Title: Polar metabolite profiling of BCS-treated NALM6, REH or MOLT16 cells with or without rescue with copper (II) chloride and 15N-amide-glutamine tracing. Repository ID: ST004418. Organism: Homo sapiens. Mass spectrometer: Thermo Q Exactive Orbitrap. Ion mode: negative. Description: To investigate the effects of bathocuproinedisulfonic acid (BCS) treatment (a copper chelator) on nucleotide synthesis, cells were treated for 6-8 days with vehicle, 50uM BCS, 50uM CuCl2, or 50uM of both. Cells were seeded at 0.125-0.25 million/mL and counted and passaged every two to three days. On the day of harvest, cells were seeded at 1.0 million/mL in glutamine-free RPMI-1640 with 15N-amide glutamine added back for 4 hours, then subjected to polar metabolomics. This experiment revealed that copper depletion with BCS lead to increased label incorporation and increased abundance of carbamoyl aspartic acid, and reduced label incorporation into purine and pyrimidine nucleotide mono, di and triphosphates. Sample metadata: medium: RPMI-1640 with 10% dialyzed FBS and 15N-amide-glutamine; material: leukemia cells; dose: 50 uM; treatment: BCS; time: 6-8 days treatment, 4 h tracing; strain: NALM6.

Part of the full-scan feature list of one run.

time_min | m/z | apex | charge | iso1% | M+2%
11.21 | 528.960 | 1.5e6 | - | - | -
11.21 | 426.021 | 1.5e6 | - | - | -
11.21 | 266.052 | 2.1e5 | - | - | -
11.21 | 132.032 | 1.2e6 | - | - | -
11.21 | 379.033 | 1.2e6 | 1 | 13 | -
11.21 | 303.036 | 4.0e5 | 1 | 29 | -
11.21 | 378.037 | 3.3e5 | - | - | -
11.21 | 175.036 | 2.9e5 | - | - | -
11.21 | 135.049 | 2.4e5 | - | - | -
11.21 | 421.998 | 2.2e5 | - | - | -
11.21 | 424.056 | 2.1e5 | - | - | -
11.21 | 104.036 | 1.8e5 | - | - | -
11.21 | 130.016 | 1.7e5 | - | - | -
11.21 | 244.962 | 1.3e5 | - | - | -
11.23 | 325.071 | 8.4e5 | 1 | 12 | -
11.23 | 363.069 | 3.4e5 | 1 | 33 | -
11.23 | 428.016 | 3.1e5 | - | - | -
11.23 | 422.798 | 2.1e5 | - | - | -
11.23 | 161.027 | 2.1e5 | - | - | -
11.23 | 427.027 | 1.8e5 | - | - | -
11.23 | 98.967 | 1.5e5 | - | - | -
11.25 | 362.052 | 3.5e5 | - | - | -
11.26 | 135.037 | 1.7e6 | - | - | -
11.26 | 380.064 | 5.1e5 | 1 | 19 | -
11.26 | 219.176 | 3.2e5 | - | - | -
11.26 | 403.992 | 2.0e5 | - | - | -
11.26 | 115.078 | 1.9e5 | - | - | -
11.26 | 176.021 | 1.9e5 | - | - | -
11.26 | 338.073 | 1.8e5 | - | - | -
11.26 | 422.783 | 1.5e5 | - | - | -
11.26 | 323.077 | 1.5e5 | - | - | -
11.26 | 129.094 | 1.4e5 | - | - | -
11.26 | 129.040 | 1.3e5 | - | - | -
11.26 | 385.092 | 1.3e5 | - | - | -
11.26 | 235.171 | 1.2e5 | - | - | -
11.28 | 308.979 | 4.0e5 | - | - | -
11.28 | 346.057 | 1.2e5 | - | - | -
11.28 | 379.068 | 1.2e5 | - | - | -
11.31 | 138.987 | 2.1e5 | - | - | -
11.31 | 177.031 | 1.8e5 | - | - | -
11.31 | 467.045 | 1.8e5 | - | - | -
11.31 | 576.031 | 1.4e5 | - | - | -
11.31 | 267.036 | 1.3e5 | - | - | -
11.33 | 135.073 | 6.9e5 | - | - | -
11.33 | 88.041 | 2.8e5 | - | - | -
11.33 | 114.021 | 2.7e5 | - | - | -
11.33 | 177.005 | 2.3e5 | - | - | -
11.33 | 309.047 | 2.1e5 | 1 | 27 | -
11.35 | 257.982 | 2.1e6 | 1 | 12 | 20
11.35 | 602.989 | 5.3e5 | 1 | 25 | -
11.35 | 391.033 | 4.7e5 | - | - | -
11.35 | 241.013 | 1.5e5 | - | - | -
11.36 | 158.011 | 3.5e5 | - | - | -
11.36 | 360.106 | 1.8e5 | - | - | -
11.36 | 136.042 | 1.7e5 | - | - | -
11.36 | 197.978 | 1.6e5 | - | - | -
11.36 | 198.016 | 1.4e5 | - | - | -
11.36 | 399.042 | 1.2e5 | - | - | -
11.36 | 230.000 | 1.2e5 | - | - | -
11.38 | 259.023 | 7.7e5 | - | - | -
11.38 | 357.970 | 4.9e5 | 1 | 13 | 9
11.38 | 368.008 | 4.3e5 | 1 | 17 | -
11.38 | 242.177 | 3.0e5 | - | - | -
11.38 | 372.004 | 2.7e5 | - | - | -
11.38 | 362.042 | 1.8e5 | - | - | -
11.38 | 106.024 | 1.4e5 | - | - | -
11.40 | 317.015 | 3.0e5 | - | - | -
11.41 | 363.038 | 7.0e5 | - | - | -
11.41 | 201.053 | 3.9e5 | - | - | -
11.41 | 396.971 | 2.4e5 | - | - | -
11.41 | 185.988 | 1.4e5 | - | - | -
11.43 | 667.025 | 2.2e5 | 1 | 38 | -
11.43 | 207.026 | 1.8e5 | - | - | -
11.43 | 129.057 | 1.5e5 | - | - | -
11.43 | 335.074 | 1.5e5 | - | - | -
11.43 | 135.016 | 1.5e5 | - | - | -
11.43 | 200.987 | 1.5e5 | - | - | -
11.43 | 423.248 | 1.4e5 | - | - | -
11.43 | 213.021 | 1.3e5 | - | - | -
11.43 | 244.971 | 1.2e5 | - | - | -
11.43 | 241.060 | 1.2e5 | - | - | -
11.46 | 261.949 | 1.5e6 | 1 | 12 | -
11.46 | 135.036 | 8.3e5 | - | - | -
11.46 | 341.073 | 6.9e5 | - | - | -
11.46 | 678.083 | 3.0e5 | - | - | -
11.46 | 142.016 | 1.8e5 | - | - | -
11.46 | 373.101 | 1.6e5 | - | - | -
11.46 | 580.026 | 1.5e5 | - | - | -
11.46 | 275.089 | 1.2e5 | - | - | -
11.48 | 470.060 | 1.4e6 | 1 | 17 | -
11.48 | 112.990 | 2.3e5 | - | - | -
11.48 | 468.066 | 2.0e5 | - | - | -
11.48 | 451.074 | 1.9e5 | 1 | 28 | -
11.48 | 390.037 | 1.4e5 | - | - | -
11.50 | 421.043 | 1.0e6 | - | - | -
11.50 | 154.976 | 2.7e5 | - | - | -
11.50 | 438.995 | 1.7e5 | - | - | -
11.50 | 263.945 | 1.4e5 | - | - | -
11.53 | 87.009 | 1.1e6 | - | - | -
11.53 | 206.032 | 9.6e5 | 1 | 13 | -
11.53 | 184.987 | 5.3e5 | - | - | -
11.53 | 214.017 | 4.7e5 | - | - | -
11.53 | 232.028 | 2.5e5 | - | - | -
11.53 | 185.113 | 2.2e5 | - | - | -
11.53 | 78.959 | 2.2e5 | - | - | -
11.53 | 245.031 | 1.5e5 | - | - | -
11.53 | 168.014 | 1.4e5 | - | - | -
11.53 | 357.047 | 1.2e5 | - | - | -
11.55 | 237.026 | 4.2e5 | - | - | -
11.55 | 135.041 | 1.4e5 | - | - | -
11.55 | 162.042 | 1.3e5 | - | - | -
11.55 | 205.047 | 1.3e5 | - | - | -
11.55 | 643.118 | 1.3e5 | 1 | 48 | -
11.58 | 72.993 | 4.3e5 | - | - | -
11.58 | 235.047 | 2.8e5 | - | - | -
11.58 | 246.991 | 2.1e5 | - | - | -
11.58 | 295.031 | 1.3e5 | - | - | -
11.60 | 334.011 | 1.2e6 | - | - | -
11.60 | 144.032 | 2.2e5 | - | - | -
11.60 | 275.041 | 1.9e5 | - | - | -
11.60 | 308.026 | 1.7e5 | - | - | -
11.60 | 332.044 | 1.7e5 | - | - | -
11.60 | 421.056 | 1.6e5 | - | - | -
11.60 | 297.047 | 1.4e5 | - | - | -
11.60 | 129.004 | 1.2e5 | - | - | -
11.62 | 404.028 | 2.2e6 | - | - | -
11.63 | 99.009 | 7.4e5 | - | - | -
11.63 | 149.011 | 7.0e5 | - | - | -
11.63 | 263.022 | 3.6e5 | - | - | -
11.63 | 334.023 | 3.6e5 | 1 | 19 | -
11.63 | 316.012 | 1.8e5 | - | - | -
11.63 | 350.054 | 1.6e5 | - | - | -
11.63 | 81.046 | 1.5e5 | - | - | -
11.63 | 368.977 | 1.4e5 | - | - | -
11.63 | 319.012 | 1.4e5 | - | - | -
11.65 | 405.032 | 3.1e5 | - | - | -
11.65 | 488.051 | 2.9e5 | - | - | -
11.65 | 239.004 | 2.9e5 | - | - | -
11.65 | 135.039 | 2.4e5 | - | - | -
11.65 | 365.018 | 2.2e5 | - | - | -
11.65 | 359.074 | 1.9e5 | - | - | -
11.65 | 78.959 | 1.7e5 | - | - | -
11.65 | 403.045 | 1.3e5 | - | - | -
11.65 | 96.009 | 1.2e5 | - | - | -
11.68 | 188.021 | 9.3e5 | - | - | -
11.68 | 403.032 | 6.2e5 | - | - | -
11.68 | 423.039 | 2.9e5 | - | - | -
11.68 | 334.047 | 1.7e5 | - | - | -
11.68 | 152.997 | 1.3e5 | - | - | -
11.70 | 335.043 | 6.3e5 | 1 | 20 | -
11.70 | 155.002 | 4.5e5 | - | - | -
11.70 | 293.050 | 2.3e5 | - | - | -
11.70 | 450.089 | 1.7e5 | - | - | -
11.73 | 99.009 | 6.6e5 | - | - | -
11.73 | 80.965 | 5.7e5 | - | - | -
11.73 | 365.035 | 3.5e5 | 1 | 24 | -
11.73 | 135.073 | 2.8e5 | - | - | -
11.73 | 265.057 | 1.8e5 | - | - | -
11.73 | 333.047 | 1.6e5 | - | - | -
11.75 | 439.035 | 8.9e5 | 1 | 15 | -
11.75 | 337.023 | 5.4e5 | - | - | -
11.75 | 440.998 | 2.1e5 | 1 | 13 | -
11.75 | 336.026 | 2.1e5 | - | - | -
11.75 | 408.060 | 2.0e5 | - | - | -
11.75 | 461.017 | 1.8e5 | - | - | -
11.75 | 343.031 | 1.7e5 | - | - | -
11.75 | 179.021 | 1.6e5 | - | - | -
11.75 | 164.984 | 1.6e5 | - | - | -
11.75 | 407.048 | 1.5e5 | - | - | -
11.78 | 100.989 | 1.5e6 | - | - | -
11.78 | 417.053 | 5.7e5 | 1 | 12 | -
11.78 | 367.050 | 3.3e5 | 1 | 14 | -
11.78 | 148.035 | 2.7e5 | - | - | -
11.78 | 126.021 | 2.1e5 | - | - | -
11.78 | 397.043 | 1.5e5 | - | - | -
11.78 | 83.025 | 1.3e5 | - | - | -
11.78 | 272.042 | 1.3e5 | - | - | -
11.80 | 362.085 | 3.7e5 | 1 | 14 | 20
11.80 | 393.049 | 2.0e5 | - | - | -
11.80 | 424.055 | 1.8e6 | - | - | -
11.80 | 406.044 | 1.1e6 | - | - | -
11.80 | 312.008 | 7.4e5 | - | - | -
11.80 | 578.960 | 4.6e5 | - | - | -
11.80 | 423.058 | 4.6e5 | - | - | -
11.80 | 140.982 | 3.2e5 | - | - | -
11.80 | 348.058 | 2.9e5 | - | - | -
11.80 | 405.048 | 2.8e5 | - | - | -
11.80 | 168.982 | 2.7e5 | - | - | -
11.80 | 353.054 | 2.1e5 | - | - | -
11.80 | 397.062 | 1.6e5 | - | - | -
11.80 | 170.011 | 1.5e5 | - | - | -
11.80 | 485.060 | 1.4e5 | - | - | -
11.80 | 142.016 | 1.4e5 | - | - | -
11.80 | 323.061 | 1.4e5 | - | - | -
11.80 | 671.056 | 1.3e5 | - | - | -
11.83 | 441.051 | 1.9e6 | 1 | 14 | -
11.83 | 87.009 | 1.7e6 | - | - | -
11.83 | 267.036 | 1.0e6 | - | - | -
11.83 | 99.009 | 6.2e5 | - | - | -
11.83 | 381.049 | 3.8e5 | - | - | -
11.83 | 611.146 | 2.8e5 | - | - | -
11.83 | 453.089 | 2.6e5 | - | - | -
11.83 | 449.036 | 1.9e5 | 1 | 31 | -
11.83 | 231.013 | 1.5e5 | - | - | -
11.83 | 457.025 | 1.5e5 | 1 | 20 | -
11.83 | 425.072 | 1.3e5 | - | - | -
11.83 | 494.080 | 1.3e5 | 1 | 31 | -
11.83 | 114.058 | 1.2e5 | - | - | -
11.85 | 409.099 | 8.0e5 | 1 | 20 | 6
11.85 | 673.071 | 2.5e5 | 1 | 24 | 7
11.85 | 443.027 | 1.6e5 | - | - | -
11.85 | 443.014 | 4.6e5 | 1 | 25 | -
11.85 | 408.048 | 2.7e5 | - | - | -
11.85 | 285.026 | 2.2e5 | - | - | -
11.85 | 173.027 | 2.0e5 | - | - | -
11.85 | 651.076 | 1.5e5 | 1 | 27 | -
11.85 | 197.978 | 1.5e5 | - | - | -
11.85 | 232.011 | 1.4e5 | - | - | -
11.85 | 193.036 | 1.3e5 | - | - | -
11.85 | 379.089 | 1.2e5 | - | - | -
11.85 | 381.079 | 1.2e5 | - | - | -
11.88 | 242.031 | 6.8e5 | 1 | 12 | -
11.88 | 235.027 | 4.4e5 | - | - | -
11.88 | 305.063 | 3.4e5 | 1 | 7 | -
11.88 | 279.036 | 2.2e5 | - | - | -
11.88 | 383.064 | 2.0e5 | - | - | -
11.88 | 191.038 | 1.7e5 | - | - | -
11.88 | 365.055 | 1.7e5 | - | - | -
11.88 | 288.976 | 1.6e5 | - | - | -
11.88 | 185.988 | 1.6e5 | - | - | -
11.88 | 324.058 | 1.4e5 | - | - | -
11.88 | 441.036 | 1.3e5 | - | - | -
11.90 | 617.153 | 4.4e5 | 1 | 27 | -
11.90 | 340.982 | 4.3e5 | 1 | 11 | -
11.90 | 306.016 | 2.0e6 | - | - | -
11.90 | 304.996 | 1.2e6 | 1 | 10 | -
11.90 | 336.058 | 8.1e5 | 1 | 11 | -
11.90 | 263.022 | 5.8e5 | 1 | 10 | -
11.90 | 322.972 | 4.9e5 | 1 | 10 | -
11.90 | 233.012 | 3.9e5 | - | - | -
11.90 | 304.000 | 3.6e5 | - | - | -
11.90 | 161.028 | 2.6e5 | - | - | -
11.90 | 245.011 | 2.5e5 | - | - | -
11.90 | 277.018 | 2.5e5 | - | - | -
11.90 | 369.061 | 2.4e5 | 1 | 8 | -
11.90 | 419.069 | 2.1e5 | - | - | -
11.90 | 439.022 | 2.0e5 | - | - | -
11.90 | 338.967 | 1.9e5 | - | - | -
11.90 | 269.015 | 1.8e5 | - | - | -
11.90 | 262.026 | 1.3e5 | - | - | -
11.90 | 160.026 | 1.2e5 | - | - | -
11.90 | 204.016 | 1.2e5 | - | - | -
11.90 | 589.077 | 1.2e5 | - | - | -
11.90 | 579.963 | 1.2e5 | - | - | -
11.93 | 133.016 | 1.5e6 | - | - | -
11.93 | 321.008 | 5.8e5 | - | - | -
11.93 | 201.053 | 4.4e5 | - | - | -
11.93 | 418.960 | 2.9e5 | 1 | 22 | -
11.93 | 225.538 | 2.5e5 | - | - | -
11.93 | 292.068 | 2.2e5 | - | - | -
11.93 | 221.939 | 1.7e5 | - | - | -
11.93 | 308.073 | 1.6e5 | - | - | -
11.95 | 588.076 | 3.8e5 | - | - | -
11.95 | 298.917 | 1.7e6 | - | - | -
11.95 | 452.083 | 4.6e5 | - | - | -
11.95 | 299.917 | 1.9e5 | 1 | 25 | -
11.95 | 319.984 | 1.9e5 | - | - | -
11.95 | 259.007 | 1.7e5 | - | - | -
11.95 | 186.966 | 1.7e5 | - | - | -
11.95 | 155.037 | 1.6e5 | - | - | -
11.95 | 322.983 | 1.5e5 | - | - | -
11.95 | 293.534 | 1.4e5 | - | - | -
11.97 | 364.053 | 9.8e5 | - | - | -
11.98 | 148.956 | 1.5e6 | - | - | -
11.98 | 128.970 | 8.5e5 | 1 | 12 | 17
11.98 | 290.948 | 5.2e5 | 1 | 17 | 10
11.98 | 88.985 | 4.9e5 | - | - | -
11.98 | 88.986 | 4.1e5 | - | - | -
11.98 | 132.997 | 3.9e5 | - | - | -
11.98 | 88.991 | 3.5e5 | - | - | -
11.98 | 202.942 | 2.8e5 | - | - | -
11.98 | 200.954 | 2.3e5 | - | - | -
11.98 | 215.057 | 2.3e5 | - | - | -
11.98 | 410.991 | 2.1e5 | 1 | 34 | -
11.98 | 320.992 | 1.8e5 | - | - | -
11.98 | 154.949 | 1.5e5 | - | - | -
11.98 | 300.914 | 1.3e5 | - | - | -
11.98 | 399.059 | 1.2e5 | - | - | -
12.00 | 204.981 | 3.0e5 | - | - | -
12.00 | 304.012 | 2.7e5 | - | - | -
12.00 | 273.007 | 2.2e5 | - | - | -
12.00 | 289.001 | 2.0e5 | - | - | -
12.00 | 432.986 | 1.6e5 | - | - | -
12.00 | 376.895 | 1.5e5 | - | - | -
12.03 | 210.973 | 9.6e5 | - | - | -
12.03 | 278.016 | 6.8e5 | - | - | -
12.03 | 110.972 | 4.7e5 | - | - | -
12.03 | 200.966 | 4.7e5 | - | - | -
12.03 | 88.991 | 3.6e5 | - | - | -
12.03 | 209.977 | 3.0e5 | - | - | -
12.03 | 88.966 | 2.9e5 | - | - | -
12.03 | 312.943 | 1.3e5 | - | - | -
12.05 | 673.156 | 4.0e5 | 1 | 34 | 10
12.05 | 287.954 | 2.4e5 | - | - | -
12.05 | 335.063 | 1.0e6 | - | - | -
12.05 | 296.026 | 7.9e5 | - | - | -
12.05 | 261.073 | 1.9e5 | - | - | -
12.05 | 270.992 | 1.6e5 | - | - | -
12.08 | 288.950 | 9.1e5 | - | - | -
12.08 | 96.960 | 7.3e5 | - | - | -
12.08 | 270.940 | 2.2e5 | - | - | -
12.08 | 366.927 | 1.4e5 | 1 | 12 | -
12.10 | 72.993 | 2.0e5 | - | - | -
12.10 | 275.019 | 1.5e5 | - | - | -
12.10 | 247.058 | 1.4e5 | - | - | -
12.10 | 281.015 | 1.3e5 | - | - | -
12.13 | 409.044 | 1.0e6 | - | - | -
12.13 | 203.021 | 1.4e5 | - | - | -
12.13 | 208.939 | 1.4e5 | - | - | -
12.15 | 138.987 | 5.9e5 | - | - | -
12.15 | 265.021 | 3.1e5 | - | - | -
12.15 | 229.987 | 2.9e5 | - | - | -
12.15 | 276.988 | 2.6e5 | - | - | -
12.15 | 350.976 | 2.4e5 | - | - | -
12.15 | 407.028 | 1.7e5 | - | - | -
12.15 | 394.939 | 1.7e5 | - | - | -
12.15 | 332.063 | 1.6e5 | - | - | -
12.15 | 328.980 | 1.5e5 | - | - | -
12.15 | 302.052 | 1.4e5 | - | - | -
12.15 | 379.033 | 1.3e5 | - | - | -
12.17 | 231.015 | 2.9e5 | - | - | -
12.17 | 272.042 | 1.6e5 | - | - | -
12.17 | 410.047 | 1.4e5 | 1 | 28 | -
12.18 | 235.010 | 8.4e5 | 1 | 9 | -
12.18 | 216.910 | 3.6e5 | - | - | -
12.18 | 118.944 | 3.5e5 | - | - | -
12.18 | 320.063 | 2.3e5 | - | - | -
12.18 | 112.990 | 2.3e5 | - | - | -
12.18 | 304.983 | 1.7e5 | - | - | -
12.18 | 303.036 | 1.3e5 | - | - | -
12.18 | 98.956 | 1.2e5 | - | - | -
12.20 | 445.008 | 1.2e5 | - | - | -
12.20 | 442.018 | 5.3e5 | - | - | -
12.20 | 194.929 | 2.0e5 | - | - | -
12.20 | 197.978 | 2.0e5 | - | - | -
12.20 | 78.959 | 1.8e5 | - | - | -
12.22 | 390.982 | 5.0e5 | - | - | -
12.23 | 96.970 | 8.3e5 | - | - | -
12.23 | 492.932 | 4.5e5 | - | - | -
12.23 | 391.033 | 3.7e5 | - | - | -
12.23 | 350.976 | 2.9e5 | - | - | -
12.23 | 138.972 | 1.4e5 | - | - | -
12.25 | 485.072 | 2.6e5 | - | - | -
12.25 | 186.006 | 6.9e5 | - | - | -
12.25 | 252.461 | 5.4e5 | 2 | 28 | -
12.25 | 174.042 | 2.0e5 | - | - | -
12.25 | 392.904 | 1.5e5 | - | - | -
12.25 | 403.992 | 1.4e5 | - | - | -
12.27 | 482.962 | 9.0e5 | - | - | -
12.27 | 504.931 | 5.5e5 | - | - | -
12.27 | 365.037 | 3.2e5 | - | - | -
12.28 | 133.016 | 1.5e6 | 1 | 5 | -
12.28 | 483.959 | 9.7e5 | 1 | 13 | 6
12.28 | 505.928 | 6.2e5 | 1 | 32 | 15
12.28 | 251.962 | 4.0e5 | - | - | -
12.28 | 142.016 | 2.9e5 | - | - | -
12.28 | 458.938 | 1.9e5 | - | - | -
12.28 | 351.038 | 1.8e5 | - | - | -
12.28 | 436.957 | 1.7e5 | - | - | -
12.28 | 389.986 | 1.3e5 | - | - | -
12.28 | 473.975 | 1.2e5 | - | - | -
12.28 | 438.034 | 1.2e5 | - | - | -
12.28 | 144.982 | 1.2e5 | - | - | -
12.30 | 290.968 | 1.2e6 | 1 | 6 | 1
12.31 | 123.010 | 8.3e5 | 1 | 6 | -
12.31 | 318.047 | 2.6e5 | 1 | 13 | -
12.31 | 211.002 | 2.3e5 | - | - | -
12.31 | 199.009 | 2.0e5 | - | - | -
12.31 | 177.005 | 1.9e5 | - | - | -
12.31 | 316.031 | 1.8e5 | - | - | -
12.31 | 212.990 | 1.7e5 | - | - | -
12.33 | 124.018 | 1.5e6 | 1 | 8 | -
12.33 | 125.026 | 7.4e5 | - | - | -
12.33 | 259.023 | 3.6e5 | 1 | 10 | 20
12.33 | 294.994 | 1.5e5 | - | - | -
12.33 | 351.057 | 1.4e5 | - | - | -
12.35 | 244.047 | 4.1e5 | - | - | -
12.35 | 678.986 | 1.5e5 | 1 | 13 | -
12.36 | 96.970 | 1.2e6 | - | - | -
12.36 | 305.063 | 1.6e5 | - | - | -
12.36 | 131.037 | 1.2e5 | - | - | -
12.38 | 168.992 | 7.9e5 | - | - | -
12.38 | 360.971 | 7.9e5 | 1 | 7 | -
12.38 | 192.024 | 3.9e5 | - | - | -
12.38 | 78.959 | 2.9e5 | - | - | -
12.38 | 112.990 | 1.6e5 | - | - | -
12.38 | 700.968 | 1.6e5 | - | - | -
12.38 | 398.956 | 1.5e5 | - | - | -
12.41 | 426.070 | 4.0e5 | - | - | -
12.43 | 310.989 | 6.5e5 | - | - | -
